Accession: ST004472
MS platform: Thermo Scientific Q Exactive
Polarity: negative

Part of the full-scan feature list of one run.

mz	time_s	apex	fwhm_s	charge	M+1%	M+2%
396.599	159	4.4e4	2	-	-	-
74.990	159	3.5e5	3	-	-	-
336.327	159	3.5e5	5	1	24	-
225.008	159	3.3e5	8	-	-	-
150.009	159	2.2e5	9	-	-	-
252.884	159	2.0e5	4	-	-	-
92.025	159	1.3e5	73	-	-	-
300.043	159	1.1e5	7	-	-	-
215.119	159	5.9e4	5	-	-	-
376.074	159	5.7e4	2	-	-	-
155.108	159	5.4e4	10	-	-	-
523.079	159	5.4e4	7	-	-	-
168.037	159	4.9e4	8	-	-	-
95.010	159	4.8e4	23	-	-	-
316.057	159	4.6e4	8	-	-	-
155.082	159	4.5e4	44	-	-	-
445.043	160	4.6e5	5	1	21	-
387.097	160	3.4e5	12	1	23	39
95.025	160	2.3e5	54	-	-	-
254.882	160	2.2e5	5	-	-	-
142.917	160	2.0e5	4	-	-	-
140.919	160	1.9e5	5	-	-	-
86.025	160	1.4e5	38	-	-	-
221.104	160	1.3e5	98	-	-	-
357.014	160	1.2e5	5	-	-	-
463.095	160	1.1e5	3	-	-	-
507.030	160	8.2e4	7	-	-	-
237.044	160	7.3e4	5	-	-	-
377.039	160	7.0e4	6	-	-	-
368.317	160	6.2e4	4	-	-	-
152.035	160	6.0e4	12	-	-	-
523.061	160	6.0e4	3	-	-	-
75.962	160	6.0e4	3	-	-	-
339.327	160	5.4e4	5	-	-	-
118.005	160	5.4e4	42	-	-	-
226.007	160	5.0e4	9	-	-	-
159.102	160	4.8e4	3	-	-	-
114.019	160	4.4e4	13	-	-	-
448.063	160	4.2e5	9	-	-	-
241.039	160	3.5e5	6	-	-	-
